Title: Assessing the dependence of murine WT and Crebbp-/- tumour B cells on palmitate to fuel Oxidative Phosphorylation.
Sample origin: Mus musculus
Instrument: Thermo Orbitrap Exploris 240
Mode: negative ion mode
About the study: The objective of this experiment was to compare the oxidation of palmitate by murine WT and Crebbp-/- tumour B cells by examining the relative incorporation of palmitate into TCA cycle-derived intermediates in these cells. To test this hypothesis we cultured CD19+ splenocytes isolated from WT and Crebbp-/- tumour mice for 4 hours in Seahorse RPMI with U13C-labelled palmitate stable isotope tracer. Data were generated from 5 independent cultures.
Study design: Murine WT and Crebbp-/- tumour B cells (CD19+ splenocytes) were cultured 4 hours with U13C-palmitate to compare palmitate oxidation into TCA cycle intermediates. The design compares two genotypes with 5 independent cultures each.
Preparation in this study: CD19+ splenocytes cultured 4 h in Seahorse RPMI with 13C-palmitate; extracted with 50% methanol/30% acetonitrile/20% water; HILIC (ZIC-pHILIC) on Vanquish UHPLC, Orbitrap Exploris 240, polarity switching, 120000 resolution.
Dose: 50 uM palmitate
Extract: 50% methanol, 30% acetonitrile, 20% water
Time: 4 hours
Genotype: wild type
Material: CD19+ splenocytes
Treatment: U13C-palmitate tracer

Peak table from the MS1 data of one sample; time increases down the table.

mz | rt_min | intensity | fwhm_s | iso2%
668.031 | 7.49 | 7.2e4 | 7 | -
586.128 | 7.49 | 6.8e4 | 17 | -
304.980 | 7.49 | 5.9e4 | 20 | -
396.006 | 7.49 | 4.7e4 | 9 | -
367.052 | 7.49 | 4.2e4 | 8 | -
631.140 | 7.49 | 3.9e4 | 5 | -
304.071 | 7.51 | 6.2e5 | 19 | -
85.030 | 7.51 | 2.8e5 | 214 | -
171.006 | 7.51 | 1.3e5 | 10 | -
286.978 | 7.51 | 1.2e5 | 11 | -
396.018 | 7.51 | 7.6e4 | 17 | -
505.106 | 7.51 | 5.0e4 | 6 | -
630.121 | 7.51 | 4.6e4 | 4 | -
536.997 | 7.51 | 3.8e4 | 13 | -
73.030 | 7.53 | 4.8e5 | 114 | -
88.040 | 7.53 | 2.9e5 | 11 | -
607.107 | 7.53 | 1.7e5 | 8 | -
418.001 | 7.53 | 1.6e5 | 9 | -
543.015 | 7.53 | 1.1e5 | 9 | -
732.122 | 7.53 | 1.1e5 | 8 | -
381.110 | 7.53 | 9.4e4 | 8 | -
486.022 | 7.53 | 8.0e4 | 7 | -
130.062 | 7.53 | 7.7e4 | 8 | -
796.213 | 7.53 | 4.8e4 | 9 | -
147.045 | 7.53 | 3.8e4 | 70 | -
506.218 | 7.54 | 6.3e4 | 25 | -
197.975 | 7.54 | 5.0e4 | 19 | -
167.053 | 7.54 | 4.0e4 | 10 | -
482.092 | 7.56 | 2.5e5 | 10 | 21
337.091 | 7.56 | 1.4e5 | 17 | -
165.058 | 7.56 | 9.5e4 | 20 | -
629.089 | 7.56 | 7.2e4 | 7 | -
362.103 | 7.56 | 5.7e4 | 40 | -
206.010 | 7.56 | 4.8e4 | 7 | -
185.112 | 7.56 | 3.9e4 | 142 | -
591.179 | 7.56 | 3.9e4 | 5 | -
310.997 | 7.57 | 9.4e4 | 11 | -
671.198 | 7.57 | 6.9e4 | 11 | -
277.059 | 7.57 | 5.5e4 | 7 | -
460.048 | 7.57 | 3.9e4 | 10 | -
390.144 | 7.57 | 3.7e4 | 9 | -
164.000 | 7.59 | 1.7e5 | 25 | -
693.180 | 7.59 | 5.9e4 | 9 | -
229.972 | 7.59 | 5.6e4 | 11 | -
341.150 | 7.59 | 5.4e4 | 8 | -
376.968 | 7.59 | 4.0e4 | 9 | -
313.051 | 7.60 | 3.6e5 | 12 | 11
375.950 | 7.60 | 2.9e5 | 13 | -
431.091 | 7.60 | 9.4e4 | 22 | -
349.161 | 7.60 | 4.3e4 | 11 | -
568.165 | 7.60 | 4.1e4 | 9 | -
504.074 | 7.60 | 3.7e4 | 7 | -
166.051 | 7.60 | 3.6e4 | 24 | -
546.183 | 7.62 | 1.1e5 | 13 | -
406.902 | 7.62 | 4.5e4 | 38 | -
239.112 | 7.62 | 3.8e4 | 69 | -
269.964 | 7.63 | 4.8e4 | 9 | -
243.966 | 7.63 | 4.4e4 | 12 | -
377.142 | 7.65 | 2.0e5 | 15 | -
355.098 | 7.65 | 1.0e5 | 12 | -
353.043 | 7.65 | 7.3e4 | 10 | -
106.041 | 7.65 | 6.2e4 | 15 | -
122.968 | 7.65 | 5.4e4 | 16 | -
167.054 | 7.65 | 4.1e4 | 8 | -
313.931 | 7.65 | 4.0e4 | 31 | -
421.168 | 7.67 | 5.9e4 | 11 | -
162.960 | 7.67 | 3.9e4 | 11 | -
272.883 | 7.68 | 3.8e5 | 4 | -
232.925 | 7.68 | 2.8e5 | 10 | -
246.057 | 7.68 | 1.9e5 | 4 | -
286.912 | 7.68 | 1.1e5 | 7 | -
310.902 | 7.68 | 6.7e4 | 8 | -
288.909 | 7.68 | 4.7e4 | 6 | -
292.891 | 7.68 | 4.4e4 | 9 | -
377.946 | 7.68 | 4.3e4 | 13 | -
206.047 | 7.70 | 3.1e5 | 16 | -
250.037 | 7.70 | 9.9e4 | 14 | -
272.019 | 7.70 | 7.0e4 | 10 | -
108.012 | 7.70 | 5.8e4 | 8 | -
298.914 | 7.70 | 4.7e4 | 12 | -
312.011 | 7.70 | 4.5e4 | 11 | -
297.056 | 7.70 | 4.3e4 | 7 | -
220.936 | 7.70 | 3.9e4 | 19 | -
233.924 | 7.70 | 3.7e4 | 14 | -
239.140 | 7.71 | 2.5e5 | 142 | -
154.947 | 7.71 | 2.4e5 | 14 | -
173.957 | 7.71 | 1.2e5 | 14 | -
281.978 | 7.71 | 1.0e5 | 8 | -
276.932 | 7.71 | 9.2e4 | 29 | -
343.063 | 7.71 | 8.8e4 | 10 | -
174.955 | 7.71 | 8.4e4 | 12 | -
290.029 | 7.71 | 6.5e4 | 10 | -
319.100 | 7.71 | 3.9e4 | 8 | -
116.929 | 7.73 | 6.4e5 | 4 | -
208.935 | 7.73 | 2.9e5 | 8 | -
210.932 | 7.73 | 1.2e5 | 8 | -
167.054 | 7.73 | 4.2e4 | 7 | -
194.940 | 7.73 | 3.8e4 | 14 | -
235.954 | 7.74 | 7.8e4 | 33 | -
356.087 | 7.74 | 7.6e4 | 9 | -
444.199 | 7.74 | 4.5e4 | 35 | -
276.064 | 7.74 | 4.1e4 | 5 | -
411.090 | 7.74 | 4.0e4 | 34 | -
292.059 | 7.76 | 2.1e5 | 9 | -
325.125 | 7.76 | 7.2e4 | 8 | -
258.921 | 7.76 | 5.6e4 | 35 | -
273.008 | 7.76 | 4.9e4 | 9 | -
241.012 | 7.76 | 4.8e4 | 11 | -
664.118 | 7.76 | 4.6e4 | 8 | -
589.219 | 7.76 | 4.3e4 | 8 | -
470.009 | 7.76 | 3.9e4 | 28 | -
334.105 | 7.78 | 3.0e5 | 9 | -
201.019 | 7.78 | 7.8e4 | 9 | -
154.062 | 7.78 | 7.7e4 | 19 | -
503.146 | 7.78 | 7.4e4 | 7 | -
167.044 | 7.79 | 6.4e5 | 10 | -
567.238 | 7.79 | 1.1e5 | 9 | -
397.004 | 7.79 | 1.1e5 | 9 | -
496.110 | 7.79 | 4.8e4 | 7 | -
357.077 | 7.79 | 4.7e4 | 5 | -
229.044 | 7.79 | 4.4e4 | 9 | -
423.001 | 7.79 | 3.6e4 | 7 | -
378.994 | 7.79 | 3.5e4 | 8 | -
313.113 | 7.81 | 6.6e5 | 7 | -
207.036 | 7.81 | 1.7e5 | 9 | -
127.051 | 7.81 | 1.5e5 | 9 | -
524.201 | 7.81 | 1.5e5 | 7 | -
291.131 | 7.81 | 9.9e4 | 7 | -
320.026 | 7.81 | 9.6e4 | 8 | -
345.023 | 7.81 | 7.2e4 | 7 | -
265.021 | 7.81 | 5.9e4 | 10 | -
481.164 | 7.81 | 5.1e4 | 7 | -
183.018 | 7.81 | 4.7e4 | 9 | -
175.061 | 7.81 | 4.7e4 | 64 | -
240.143 | 7.81 | 3.9e4 | 97 | -
329.078 | 7.81 | 3.7e4 | 7 | -
146.059 | 7.81 | 3.6e4 | 7 | -
476.108 | 7.82 | 3.5e4 | 7 | -
299.097 | 7.84 | 4.4e5 | 7 | -
510.185 | 7.84 | 1.1e5 | 7 | -
277.115 | 7.84 | 6.9e4 | 7 | -
321.079 | 7.84 | 6.8e4 | 7 | -
467.148 | 7.84 | 5.5e4 | 6 | -
306.011 | 7.84 | 4.0e4 | 8 | -
147.049 | 7.85 | 6.0e5 | 4 | -
305.011 | 7.85 | 4.6e5 | 8 | -
278.043 | 7.85 | 5.1e4 | 8 | -
224.028 | 7.85 | 4.0e4 | 82 | -
514.107 | 7.85 | 3.5e4 | 4 | -
342.134 | 7.87 | 3.7e5 | 9 | -
113.036 | 7.87 | 3.0e5 | 10 | -
314.097 | 7.87 | 1.4e5 | 7 | -
320.090 | 7.87 | 1.4e5 | 9 | -
316.104 | 7.87 | 6.8e4 | 7 | -
553.222 | 7.87 | 4.9e4 | 7 | -
382.989 | 7.87 | 4.7e4 | 10 | -
525.185 | 7.87 | 3.5e4 | 5 | -
285.082 | 7.88 | 1.5e5 | 7 | -
153.028 | 7.88 | 1.3e5 | 10 | -
193.021 | 7.88 | 7.3e4 | 10 | -
496.169 | 7.88 | 4.4e4 | 6 | -
336.079 | 7.88 | 4.0e4 | 6 | -
300.081 | 7.90 | 2.2e5 | 6 | -
302.088 | 7.90 | 7.9e4 | 7 | -
322.063 | 7.90 | 5.3e4 | 6 | -
187.004 | 7.90 | 4.2e4 | 10 | -
557.144 | 7.92 | 8.1e4 | 11 | -
511.169 | 7.92 | 4.8e4 | 8 | -
303.091 | 7.92 | 4.1e4 | 6 | -
368.038 | 7.93 | 6.3e4 | 13 | -
381.122 | 7.93 | 5.7e4 | 27 | -
590.203 | 7.93 | 4.3e4 | 24 | -
515.091 | 7.93 | 3.8e4 | 8 | -
320.011 | 7.95 | 2.2e5 | 25 | -
87.020 | 7.95 | 4.6e4 | 146 | -
324.025 | 7.95 | 3.7e4 | 23 | -
873.190 | 7.95 | 3.7e4 | 11 | -
181.014 | 7.96 | 4.8e4 | 57 | -
172.000 | 7.99 | 3.9e4 | 93 | -
662.102 | 8.01 | 4.9e5 | 12 | 7
306.064 | 8.01 | 6.6e4 | 7 | -
653.139 | 8.01 | 4.1e4 | 9 | -
272.883 | 8.02 | 4.0e5 | 4 | -
195.906 | 8.02 | 2.9e5 | 4 | -
192.911 | 8.02 | 9.5e4 | 14 | -
406.002 | 8.02 | 9.3e4 | 4 | -
540.054 | 8.02 | 9.1e4 | 11 | -
324.094 | 8.02 | 8.2e4 | 10 | -
310.902 | 8.02 | 5.2e4 | 10 | -
210.027 | 8.02 | 3.5e4 | 24 | -
116.929 | 8.04 | 4.4e5 | 4 | -
350.040 | 8.04 | 9.6e4 | 8 | -
431.091 | 8.04 | 6.2e4 | 9 | -
344.024 | 8.04 | 4.4e4 | 7 | -
193.014 | 8.04 | 3.9e4 | 65 | -
517.164 | 8.05 | 3.1e5 | 13 | 9
321.087 | 8.05 | 2.3e5 | 12 | -
539.146 | 8.05 | 2.2e5 | 13 | -
309.087 | 8.05 | 2.0e5 | 12 | -
613.160 | 8.05 | 1.7e5 | 7 | -
310.090 | 8.05 | 1.5e5 | 13 | -
635.143 | 8.05 | 1.5e5 | 8 | -
307.074 | 8.05 | 1.1e5 | 13 | -
152.535 | 8.05 | 9.9e4 | 10 | -
321.130 | 8.05 | 7.5e4 | 11 | -
477.118 | 8.05 | 6.7e4 | 14 | -
657.125 | 8.05 | 5.6e4 | 7 | -
167.066 | 8.05 | 5.5e4 | 174 | -
121.041 | 8.05 | 5.2e4 | 25 | -
488.027 | 8.05 | 4.7e4 | 14 | -
824.249 | 8.05 | 4.1e4 | 8 | -
846.230 | 8.05 | 3.7e4 | 8 | -
446.091 | 8.05 | 3.6e4 | 7 | -
311.093 | 8.07 | 3.1e5 | 11 | -
272.089 | 8.07 | 1.1e5 | 11 | -
728.252 | 8.07 | 4.7e4 | 16 | -
76.520 | 8.07 | 4.6e4 | 11 | -
410.050 | 8.07 | 4.2e4 | 14 | -
708.182 | 8.07 | 3.5e4 | 14 | -
304.061 | 8.09 | 1.5e5 | 14 | -
305.045 | 8.09 | 1.3e5 | 16 | -
475.111 | 8.09 | 1.2e5 | 15 | -
497.093 | 8.09 | 1.0e5 | 15 | -
306.088 | 8.09 | 7.5e4 | 10 | -
478.122 | 8.09 | 3.8e4 | 11 | -
357.071 | 8.09 | 3.7e4 | 14 | -
165.058 | 8.10 | 1.2e5 | 53 | -
322.018 | 8.10 | 1.2e5 | 24 | -
379.116 | 8.10 | 1.1e5 | 26 | -
99.045 | 8.10 | 1.0e5 | 24 | -
489.143 | 8.10 | 7.0e4 | 10 | -
166.023 | 8.10 | 6.6e4 | 60 | -
491.076 | 8.10 | 5.6e4 | 13 | -
499.100 | 8.10 | 4.3e4 | 18 | -
344.032 | 8.10 | 4.2e4 | 17 | -
500.103 | 8.10 | 3.5e4 | 9 | -
171.038 | 8.12 | 1.1e5 | 24 | -
208.020 | 8.12 | 8.5e4 | 24 | -
321.015 | 8.12 | 5.1e4 | 25 | -
766.108 | 8.12 | 4.5e4 | 9 | -
151.063 | 8.13 | 5.5e5 | 8 | -
202.003 | 8.13 | 7.3e4 | 22 | -
136.991 | 8.13 | 7.0e4 | 89 | -
323.022 | 8.13 | 5.2e4 | 25 | -
809.155 | 8.13 | 3.8e4 | 15 | -
164.065 | 8.15 | 9.1e4 | 157 | -
188.963 | 8.15 | 5.9e4 | 12 | -
191.056 | 8.15 | 5.2e4 | 26 | -
172.993 | 8.15 | 4.8e4 | 98 | -
327.997 | 8.15 | 4.8e4 | 13 | -
382.550 | 8.15 | 4.0e4 | 6 | -
168.028 | 8.16 | 4.6e5 | 24 | -
139.007 | 8.16 | 2.3e5 | 96 | -
172.041 | 8.16 | 8.6e4 | 17 | -
129.039 | 8.16 | 8.3e4 | 9 | -
568.222 | 8.16 | 7.1e4 | 25 | -
146.049 | 8.16 | 6.4e4 | 14 | -
132.049 | 8.16 | 5.3e4 | 10 | -
326.125 | 8.16 | 4.7e4 | 29 | -
315.069 | 8.16 | 4.5e4 | 10 | -
265.148 | 8.16 | 4.2e4 | 20 | -
165.019 | 8.18 | 7.0e5 | 70 | -
104.035 | 8.18 | 2.7e5 | 10 | -
320.098 | 8.18 | 2.6e5 | 10 | -
360.144 | 8.18 | 1.7e5 | 13 | -
169.031 | 8.18 | 1.1e5 | 24 | -
146.042 | 8.18 | 8.4e4 | 14 | -
322.105 | 8.18 | 8.2e4 | 9 | -
529.179 | 8.18 | 6.6e4 | 10 | -
188.056 | 8.18 | 6.0e4 | 23 | -
147.043 | 8.18 | 5.2e4 | 10 | -
335.060 | 8.18 | 4.9e4 | 10 | -
147.045 | 8.18 | 4.3e4 | 14 | -
148.049 | 8.18 | 4.3e4 | 11 | -
297.153 | 8.18 | 4.0e4 | 51 | -
315.081 | 8.19 | 6.8e5 | 10 | -
357.134 | 8.19 | 6.7e5 | 12 | 5
245.971 | 8.19 | 5.7e5 | 4 | -
183.971 | 8.19 | 5.5e5 | 4 | -
74.025 | 8.19 | 4.7e5 | 7 | -
116.929 | 8.19 | 4.4e5 | 4 | -
318.091 | 8.19 | 4.3e5 | 10 | -
195.906 | 8.19 | 3.9e5 | 4 | -
316.084 | 8.19 | 3.2e5 | 10 | -
359.140 | 8.19 | 2.9e5 | 14 | -
110.985 | 8.19 | 2.2e5 | 11 | -
185.977 | 8.19 | 2.2e5 | 4 | -
247.978 | 8.19 | 2.1e5 | 4 | -
273.883 | 8.19 | 1.8e5 | 5 | -
338.066 | 8.19 | 1.7e5 | 15 | -
397.988 | 8.19 | 1.7e5 | 21 | -
184.974 | 8.19 | 1.4e5 | 5 | -
232.925 | 8.19 | 1.4e5 | 5 | -
192.911 | 8.19 | 1.4e5 | 5 | -
201.981 | 8.19 | 1.2e5 | 4 | -
350.860 | 8.19 | 1.2e5 | 6 | -
333.053 | 8.19 | 8.6e4 | 8 | -
331.046 | 8.19 | 7.8e4 | 9 | -
530.182 | 8.19 | 7.3e4 | 11 | -
399.995 | 8.19 | 5.6e4 | 22 | -
266.940 | 8.19 | 5.2e4 | 9 | -
189.040 | 8.19 | 5.2e4 | 61 | -
461.160 | 8.19 | 4.4e4 | 97 | -
295.106 | 8.19 | 4.0e4 | 10 | -
549.154 | 8.19 | 3.8e4 | 9 | -
317.088 | 8.21 | 6.2e5 | 10 | -
128.035 | 8.21 | 4.8e5 | 16 | -
319.094 | 8.21 | 4.5e5 | 10 | -
102.056 | 8.21 | 4.0e5 | 25 | -
170.035 | 8.21 | 2.2e5 | 25 | -
337.063 | 8.21 | 1.7e5 | 10 | -
321.101 | 8.21 | 1.7e5 | 8 | -
339.069 | 8.21 | 1.7e5 | 10 | -
130.042 | 8.21 | 1.5e5 | 11 | -
261.073 | 8.21 | 1.2e5 | 8 | -
361.147 | 8.21 | 1.2e5 | 11 | -
528.175 | 8.21 | 1.1e5 | 9 | -
526.169 | 8.21 | 1.1e5 | 10 | -
340.073 | 8.21 | 1.1e5 | 10 | -
103.059 | 8.21 | 1.1e5 | 15 | -
341.076 | 8.21 | 9.4e4 | 10 | -
104.063 | 8.21 | 8.3e4 | 10 | -
322.073 | 8.21 | 7.5e4 | 9 | -
250.020 | 8.21 | 6.2e4 | 12 | -
548.151 | 8.21 | 5.8e4 | 12 | -
333.062 | 8.21 | 5.1e4 | 9 | -
362.150 | 8.21 | 5.1e4 | 13 | -
531.185 | 8.21 | 5.0e4 | 9 | -
372.971 | 8.21 | 4.8e4 | 29 | -
293.099 | 8.21 | 4.7e4 | 7 | -
570.228 | 8.21 | 4.6e4 | 14 | -
343.083 | 8.21 | 4.2e4 | 11 | -
331.119 | 8.21 | 4.1e4 | 16 | -
186.041 | 8.21 | 3.9e4 | 25 | -
214.049 | 8.22 | 6.4e5 | 8 | -
342.079 | 8.22 | 6.9e4 | 12 | -
266.005 | 8.22 | 5.6e4 | 13 | -
425.136 | 8.22 | 5.4e4 | 9 | -
550.158 | 8.22 | 5.2e4 | 11 | -
383.084 | 8.22 | 5.1e4 | 9 | -
105.066 | 8.22 | 5.0e4 | 16 | -
280.020 | 8.22 | 5.0e4 | 7 | -
334.056 | 8.22 | 4.9e4 | 9 | -
551.161 | 8.22 | 4.5e4 | 12 | -
331.055 | 8.22 | 4.2e4 | 9 | -
243.062 | 8.22 | 3.6e4 | 6 | -
269.016 | 8.22 | 3.6e4 | 21 | -
136.044 | 8.24 | 3.3e5 | 7 | -
329.112 | 8.24 | 7.6e4 | 16 | -
204.051 | 8.24 | 6.6e4 | 12 | -
267.072 | 8.25 | 1.6e5 | 10 | -
307.115 | 8.25 | 7.8e4 | 9 | -
390.981 | 8.25 | 6.0e4 | 29 | -
97.041 | 8.25 | 4.4e4 | 147 | -
191.020 | 8.27 | 7.4e5 | 41 | -
147.030 | 8.27 | 5.7e5 | 71 | -
303.072 | 8.27 | 2.1e5 | 7 | -
301.065 | 8.27 | 1.8e5 | 10 | -
304.075 | 8.27 | 1.4e5 | 10 | -
302.069 | 8.27 | 1.2e5 | 9 | -
305.079 | 8.27 | 1.2e5 | 9 | -
351.094 | 8.29 | 5.8e4 | 6 | -
300.026 | 8.29 | 4.9e4 | 143 | -
377.142 | 8.29 | 4.7e4 | 8 | -
132.026 | 8.29 | 4.6e4 | 15 | -
307.085 | 8.29 | 3.7e4 | 5 | -
276.932 | 8.30 | 5.5e4 | 9 | -
349.120 | 8.32 | 9.4e4 | 7 | -
192.023 | 8.33 | 6.6e4 | 82 | -
489.143 | 8.33 | 5.3e4 | 10 | -
340.088 | 8.33 | 4.3e4 | 8 | -
122.985 | 8.33 | 4.1e4 | 11 | -
182.059 | 8.35 | 5.2e5 | 10 | -
116.929 | 8.35 | 3.8e5 | 4 | -
103.999 | 8.35 | 2.8e5 | 155 | -
78.959 | 8.35 | 1.9e5 | 22 | -
337.078 | 8.35 | 1.2e5 | 7 | -
339.085 | 8.35 | 6.6e4 | 6 | -
280.036 | 8.35 | 5.3e4 | 6 | -
472.122 | 8.36 | 4.5e4 | 8 | -
526.184 | 8.38 | 6.3e4 | 10 | -
313.004 | 8.38 | 5.2e4 | 61 | -
681.203 | 8.38 | 4.3e4 | 10 | 83
684.214 | 8.38 | 3.5e4 | 9 | -
315.096 | 8.39 | 2.8e5 | 8 | -
318.106 | 8.39 | 1.0e5 | 7 | -
347.131 | 8.39 | 7.7e4 | 14 | -
450.140 | 8.39 | 6.5e4 | 9 | -
393.074 | 8.39 | 5.6e4 | 11 | -
473.126 | 8.39 | 4.1e4 | 8 | -
452.147 | 8.39 | 3.9e4 | 7 | -
474.129 | 8.39 | 3.9e4 | 6 | -
627.142 | 8.39 | 3.8e4 | 6 | -
629.148 | 8.39 | 3.5e4 | 8 | -
114.020 | 8.41 | 2.1e5 | 16 | -
317.103 | 8.41 | 1.1e5 | 9 | -
91.050 | 8.41 | 9.3e4 | 15 | -
449.137 | 8.41 | 4.5e4 | 9 | -
470.116 | 8.41 | 4.5e4 | 9 | -
451.144 | 8.41 | 4.5e4 | 7 | -
